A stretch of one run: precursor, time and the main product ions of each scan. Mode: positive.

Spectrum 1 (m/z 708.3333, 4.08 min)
strong (>30%): 708.3354
medium (5-30%): 131.0699 327.1562 462.2263 586.1517 606.3108 687.3307 696.2708
weak (<5%): 254.1723

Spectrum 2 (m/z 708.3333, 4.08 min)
strong (>30%): 271.1131
medium (5-30%): 87.0422 107.0454 135.0410 141.0514 154.0849 254.1079 462.4343 554.2574 573.3196 594.3194 672.3513 692.3219 708.3285
weak (<5%): 199.0660 238.0134 323.1460 361.1587 519.2437 522.2570 537.2292 542.2670

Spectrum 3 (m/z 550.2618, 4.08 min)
strong (>30%): 550.2614
medium (5-30%): 89.0592 243.1340 416.9571 427.2621 448.2493 461.7396 472.7743 510.3672 535.6931 541.3205 544.2676
weak (<5%): 392.2773 448.7130

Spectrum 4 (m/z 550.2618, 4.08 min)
strong (>30%): 507.2267 550.2563
medium (5-30%): 216.1105 223.1208 224.0681 270.1904 284.1338 345.0319 362.0905 362.2185 402.2110 435.2349 478.2305 479.2336 506.2296 521.3366 522.2686 523.2701
weak (<5%): 282.0987 524.2699 524.3478

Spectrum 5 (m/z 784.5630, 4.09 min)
strong (>30%): 784.5630
medium (5-30%): 508.3439 604.7259 716.2341
weak (<5%): 86.0939 361.1919 397.2850 399.0258 402.1343 569.3580 695.4726 720.4052 767.4103 769.4429

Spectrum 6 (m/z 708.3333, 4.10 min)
strong (>30%): 708.3323
medium (5-30%): 271.1102 381.8238 673.3242 673.6000 698.8279 700.5772
weak (<5%): 637.3090 661.1357

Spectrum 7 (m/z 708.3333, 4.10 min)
strong (>30%): 86.0590 126.0548 271.1136 692.3442 708.3295
medium (5-30%): 135.0425 141.0489 336.2329 353.1253 378.2020 444.8274 445.2183 463.2236 470.7115 478.1920 504.2454 532.2247 608.2850 637.3390 693.3508 694.3570
weak (<5%): 673.3329

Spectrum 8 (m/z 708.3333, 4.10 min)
strong (>30%): 271.1147
medium (5-30%): 84.0440 131.0773 136.0219 141.0526 251.1145 270.1984 272.1205 296.1310 313.1674 321.0842 339.1339 382.2003 462.2310 463.2275 465.2484 556.2659 599.2766 605.3004 678.3128 690.3204 692.3399

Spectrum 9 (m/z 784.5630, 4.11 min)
strong (>30%): 784.5647
medium (5-30%): 300.1935 340.2196 441.3095 526.3634 684.3596 699.3173
weak (<5%): 413.2688 509.2342 740.5305

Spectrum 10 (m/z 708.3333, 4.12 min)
strong (>30%): 708.3311
medium (5-30%): 89.0622 440.1599 645.2823 651.8484 664.6284 664.9379 668.8472
weak (<5%): 693.3817

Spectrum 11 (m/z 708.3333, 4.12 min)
strong (>30%): 141.0508 271.1151 708.3333
medium (5-30%): 86.0597 297.1490 381.0122 422.2170 462.2189 464.2298 506.7296 530.2527 556.2186 640.3324 690.3289 692.3315 693.3359
weak (<5%): 272.1220 434.2272 479.2259 514.2139 660.2819 691.3152

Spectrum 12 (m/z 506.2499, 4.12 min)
strong (>30%): 506.2488
medium (5-30%): 376.0918 461.6726 462.9366
weak (<5%): 364.2029 405.0893

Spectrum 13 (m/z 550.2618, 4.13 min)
strong (>30%): 133.0839 530.8391 550.2609
medium (5-30%): 385.1334 505.2834 507.9257 534.3242
weak (<5%): 214.1177 504.2041

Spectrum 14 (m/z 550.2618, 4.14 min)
strong (>30%): 84.0813 124.9959 177.0607 217.0939 217.1193 269.8551 314.2748 478.2302
medium (5-30%): 246.8539 506.2293
weak (<5%): 305.1656

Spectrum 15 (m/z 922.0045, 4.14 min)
strong (>30%): 922.0098
medium (5-30%): 879.2623 920.4289
weak (<5%): 423.2333 885.4244

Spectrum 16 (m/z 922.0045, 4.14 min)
strong (>30%): 922.0021
medium (5-30%): 449.2139 840.5219 849.2818 897.5333
weak (<5%): 261.0289 283.0146 691.8373 790.0042

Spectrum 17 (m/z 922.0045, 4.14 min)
strong (>30%): 675.9695 790.9944 922.0005
medium (5-30%): 192.0107 203.1017 229.9302 236.9589 259.9309 321.9284 413.9341 433.9378 502.2806 543.9706 586.9555 608.3021 657.9669 658.1544 677.9763 789.9884
weak (<5%): 453.9491 577.0223 635.9587

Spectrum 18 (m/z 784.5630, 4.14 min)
strong (>30%): 784.5633
weak (<5%): 174.1570 283.2029 413.3046 481.3220 611.4173 673.3508 695.1517 742.5095 766.4230 767.4299 769.4334 773.8930

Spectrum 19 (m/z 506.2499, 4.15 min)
strong (>30%): 506.2499
medium (5-30%): 268.0922 422.3027 439.8368

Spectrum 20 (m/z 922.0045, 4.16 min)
strong (>30%): 922.0082
medium (5-30%): 912.9070
weak (<5%): 906.6969

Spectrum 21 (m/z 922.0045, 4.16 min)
strong (>30%): 229.9196 922.0100
medium (5-30%): 590.2452 819.4094
weak (<5%): 505.2509 790.9949 822.3655

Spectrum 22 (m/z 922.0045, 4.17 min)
strong (>30%): 86.0947 167.9412 229.9193 342.9169 442.1568 547.3320 677.9770 789.9861 790.9893 922.0002
medium (5-30%): 175.0715 228.9118 299.9223 321.9285 339.9377 393.1813 466.2154 534.2130 535.3140 565.9598 678.9750 887.4802

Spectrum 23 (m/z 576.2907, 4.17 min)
strong (>30%): 374.8376 576.2880
medium (5-30%): 180.0678 302.8195 374.8705 379.8528 522.2161 533.3861 536.8034 539.8581

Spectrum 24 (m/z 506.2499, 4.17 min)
strong (>30%): 506.2500
medium (5-30%): 235.0224 394.8022 423.2974 429.1749 484.7122
weak (<5%): 217.0362 356.1243 401.4656 459.8151 484.7672

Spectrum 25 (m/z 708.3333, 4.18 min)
strong (>30%): 708.3331
medium (5-30%): 72.0441 327.1967 559.3122 572.2640 662.2510
weak (<5%): 543.1171 563.8489

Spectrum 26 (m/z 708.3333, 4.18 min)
strong (>30%): 141.0533 271.1141 708.3345
medium (5-30%): 272.1201 343.0155 409.2590 435.2345 451.1833 462.2173 477.2127 480.2309 480.2539 491.2206 575.2770 575.3437 690.3171 692.3426 693.3463
weak (<5%): 512.9439 648.3486 674.3262 691.3244

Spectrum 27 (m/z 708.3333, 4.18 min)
strong (>30%): 271.1142
medium (5-30%): 71.0681 259.0908 317.1391 386.1702 434.2257 445.2136 462.2205 470.2905 485.2699 692.3332 693.3527
weak (<5%): 130.0498 135.0390 141.0524 253.1043 272.1234 316.0886 444.2046 474.2184 546.6539 708.3390

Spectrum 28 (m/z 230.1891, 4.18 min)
strong (>30%): 55.9343 84.9602 144.0775 145.0824 158.0928
medium (5-30%): 78.0453 172.1156 173.1180

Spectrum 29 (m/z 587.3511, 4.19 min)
strong (>30%): 587.3514
medium (5-30%): 201.1056
weak (<5%): 236.1331 271.2006 305.1325 316.1318 488.2906 554.2935

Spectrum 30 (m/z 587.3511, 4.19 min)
strong (>30%): 587.3499
medium (5-30%): 104.1062 137.0655 155.0069 190.0850 197.1266 389.2135 390.2169 406.2390 476.7286
weak (<5%): 236.1357 274.1497 293.1670 331.2114 346.2109 357.1728 374.2185 375.2049 424.1986 427.1527 447.9656 477.0831

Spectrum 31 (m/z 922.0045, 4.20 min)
strong (>30%): 922.0051
medium (5-30%): 668.2201 891.6474 906.3820 912.5833
weak (<5%): 707.4141 751.7134 877.2143

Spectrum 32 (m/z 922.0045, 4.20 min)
strong (>30%): 922.0067
medium (5-30%): 106.9491 231.0314 528.1904 714.2997 834.3655 856.1899
weak (<5%): 869.9309

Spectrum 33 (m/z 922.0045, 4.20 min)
strong (>30%): 677.9764 922.0005
medium (5-30%): 226.1035 281.1074 374.0372 374.0572 523.9501 566.9725 678.9631 724.5621 789.9928 790.9910 822.4157 877.4561
weak (<5%): 385.2726 437.2886 442.0241 476.1879 769.9190

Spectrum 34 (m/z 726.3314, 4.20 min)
strong (>30%): 726.3254
medium (5-30%): 434.2258 582.0565 642.8271 659.3672 668.3384 710.3399

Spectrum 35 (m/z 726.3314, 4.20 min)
strong (>30%): 372.1451 462.2208 463.2198 585.0115 708.3313 710.3488 711.3477
medium (5-30%): 218.1126 226.9491 272.0918 273.1190 339.1316 484.2152 532.2324 590.3523 623.3032 666.3455 668.3239 710.6821
weak (<5%): 532.2797 572.2556

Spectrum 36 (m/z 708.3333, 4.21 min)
strong (>30%): 271.1130 272.1195 692.3360 708.3281
medium (5-30%): 70.0289 135.0391 137.0569 141.0518 231.0901 253.1011 269.0968 414.2097 434.2299 444.2120 462.2256 463.2201 465.1509 480.2230 648.3577 679.3145 691.3220 693.3394

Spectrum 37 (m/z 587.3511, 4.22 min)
strong (>30%): 587.3505
weak (<5%): 382.7975 526.2593 531.2338 555.3082 557.4088 567.3898

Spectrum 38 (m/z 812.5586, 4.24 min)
strong (>30%): 812.5572
medium (5-30%): 369.2811
weak (<5%): 308.9930 453.3003 697.3093 698.2336 729.7906 768.2962 772.2809 796.0424

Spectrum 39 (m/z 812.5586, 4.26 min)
strong (>30%): 812.5587
weak (<5%): 87.0626 469.2961 537.7145 640.0666 676.4030 711.3678 767.5159 784.5536 799.8901

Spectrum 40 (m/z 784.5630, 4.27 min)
strong (>30%): 784.5631
medium (5-30%): 526.3566
weak (<5%): 215.1367 706.8804 724.2742 767.3120

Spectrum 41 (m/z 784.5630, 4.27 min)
strong (>30%): 174.1580 227.1763 328.2243 413.2729 441.3024 612.2697 638.2657 738.2006 784.5667
medium (5-30%): 70.0639 215.1426 329.2279 395.2654 457.3451 527.1207 553.3773 593.4048 706.3288 725.1804 740.4921 759.4802 766.4211

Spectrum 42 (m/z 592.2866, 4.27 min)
strong (>30%): 592.2872
medium (5-30%): 87.0439 102.0929 131.0843 159.0020 223.1310 230.1178 289.1226 386.0616 444.2074
weak (<5%): 204.8885 213.1070 356.2467 375.1733 505.2287 540.2701

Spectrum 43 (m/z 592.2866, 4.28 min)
strong (>30%): 592.2866
weak (<5%): 161.1078 192.0791 230.9030 330.9070 462.3670 478.7760 576.3029 576.3792

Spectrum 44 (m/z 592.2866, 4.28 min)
strong (>30%): 592.2866
medium (5-30%): 86.0600 89.0575 117.0559 153.0531 173.0538 213.1123 270.1075 271.1125 432.7292 444.2108 465.2413 495.1961 540.2550 576.2946
weak (<5%): 86.0858 299.2126 492.3433 511.6922 574.2775 577.2875

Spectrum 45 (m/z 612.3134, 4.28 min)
strong (>30%): 270.1100 594.3016
medium (5-30%): 271.1121 595.3049 612.3137
weak (<5%): 121.0643 271.2506 273.1130 289.0163 297.2088 474.7942 496.3016 500.8338 522.1948 572.9724 595.9299 596.3029 598.0437 608.9977

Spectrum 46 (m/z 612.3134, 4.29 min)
strong (>30%): 270.1091
medium (5-30%): 271.1129 594.3010 595.3079
weak (<5%): 189.1371 224.1544 228.0968 272.1146 290.1160 313.2284 347.1838 448.2565 459.2289 522.1942 576.2946 596.3033 612.3177

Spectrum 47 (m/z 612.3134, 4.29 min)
strong (>30%): 270.1081
medium (5-30%): 112.0748 154.1069 252.0953 271.1142 272.1094
weak (<5%): 110.0949 116.1152 355.6982 356.1947 405.6899

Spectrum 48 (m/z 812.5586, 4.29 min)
strong (>30%): 812.5572
medium (5-30%): 788.3344
weak (<5%): 216.8724 356.2166 357.2088 490.6823 670.3522 686.3392 788.4741 796.8076

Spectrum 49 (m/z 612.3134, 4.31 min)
strong (>30%): 270.1091 594.3030
medium (5-30%): 271.1124 595.3055 612.3127
weak (<5%): 272.1138 596.3087

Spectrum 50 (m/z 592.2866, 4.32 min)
strong (>30%): 592.2865
weak (<5%): 289.1650 461.0379 467.2536 490.2823 530.3007

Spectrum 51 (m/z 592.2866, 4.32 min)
strong (>30%): 270.1086 592.2864
medium (5-30%): 60.0616 129.0649 166.1173 334.1334 345.2487 346.1701 448.2510 449.2451 458.2339 540.2711 575.2855
weak (<5%): 140.0018 213.1107 271.1098 384.2133 533.0571 534.2537 536.2968 558.2906 576.2803

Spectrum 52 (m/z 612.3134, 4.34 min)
strong (>30%): 270.1092 594.3026
medium (5-30%): 271.1122 595.3044 612.3129
weak (<5%): 270.0605 272.1137 596.3120

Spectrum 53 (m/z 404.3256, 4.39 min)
strong (>30%): 404.3271
weak (<5%): 102.0929 174.1259 187.1447 204.1724 214.1552 215.1415 319.1440 320.2174 331.7559 358.7720 390.2715 391.2956

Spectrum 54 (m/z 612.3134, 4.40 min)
strong (>30%): 270.1094
medium (5-30%): 64.9787 71.0497 165.0856 271.1149 334.1774
weak (<5%): 528.9734 578.2730 602.3361

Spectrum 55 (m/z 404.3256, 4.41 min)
strong (>30%): 404.3271
weak (<5%): 64.9766 112.0731 184.1091 187.1447 188.1434 239.1404 295.8094 310.1886 328.2231 333.2510 334.1770 358.8590 360.0127 360.3011 362.7719 381.2493

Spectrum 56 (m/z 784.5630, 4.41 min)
strong (>30%): 784.5654
medium (5-30%): 102.0899 105.0363 187.1427 328.2258 526.3569 639.2640 757.4304
weak (<5%): 392.8850 526.4189 682.3538 717.3337 719.0009 740.2850 759.5272 778.3271

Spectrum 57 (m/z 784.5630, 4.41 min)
strong (>30%): 115.0876 158.1355 186.0727 215.1396 328.2252 442.3147 509.3447 784.5607
medium (5-30%): 86.0960 174.1612 187.1447 329.2210 413.2750 416.2558 420.0367 441.3014 458.3408 480.3144 565.1830 611.4100 677.2438 755.4235

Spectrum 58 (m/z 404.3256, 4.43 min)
strong (>30%): 404.3259
weak (<5%): 125.1073 196.1400 205.1434 271.1129 342.2242 369.8083 388.8796

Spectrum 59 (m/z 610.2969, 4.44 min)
strong (>30%): 270.1087 610.2971
weak (<5%): 229.0972 271.1089 271.2212 352.1548 377.2295 481.3204 499.3178 508.3714 524.1495 536.5851 569.8578 575.5341 592.2838 594.3054 594.9122 595.3095 597.9332

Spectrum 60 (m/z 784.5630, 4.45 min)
strong (>30%): 784.5646
medium (5-30%): 102.0897 474.2640 611.4116
weak (<5%): 131.0703 215.1378 682.3717 693.7203 768.5659

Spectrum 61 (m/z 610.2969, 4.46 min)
strong (>30%): 610.2972
medium (5-30%): 172.0742 270.1089
weak (<5%): 265.9818 408.9486 421.2114 424.1201 477.7060 509.2892 577.2551 593.4357 594.3026 595.3087 595.5462 595.9061 596.3063

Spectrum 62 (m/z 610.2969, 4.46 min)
strong (>30%): 86.0958 128.0688 170.0606 192.0304 198.1457 270.1096
medium (5-30%): 238.0830 331.1494 344.9992 415.1718 536.2235 592.2809 610.3016

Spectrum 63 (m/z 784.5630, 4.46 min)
strong (>30%): 784.5638
medium (5-30%): 58.0646 215.1377 757.4316
weak (<5%): 328.2194 479.1499 664.3418 713.3898 718.6531 718.7925 743.2767 744.3003 752.8572 758.4366 767.4313

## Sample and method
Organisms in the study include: Tolypocladium inflatum, Tolypocladium geodes, Tolypocladium cylindrosporum, Tolypocladium tundrense
Acquired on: 6545 Q-TOF LC/MS
Preparation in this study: Fungal extracts were prefractionated and further separated by HPLC; fractions analysed on an Agilent 6545 Q-TOF LC/MS.
Study: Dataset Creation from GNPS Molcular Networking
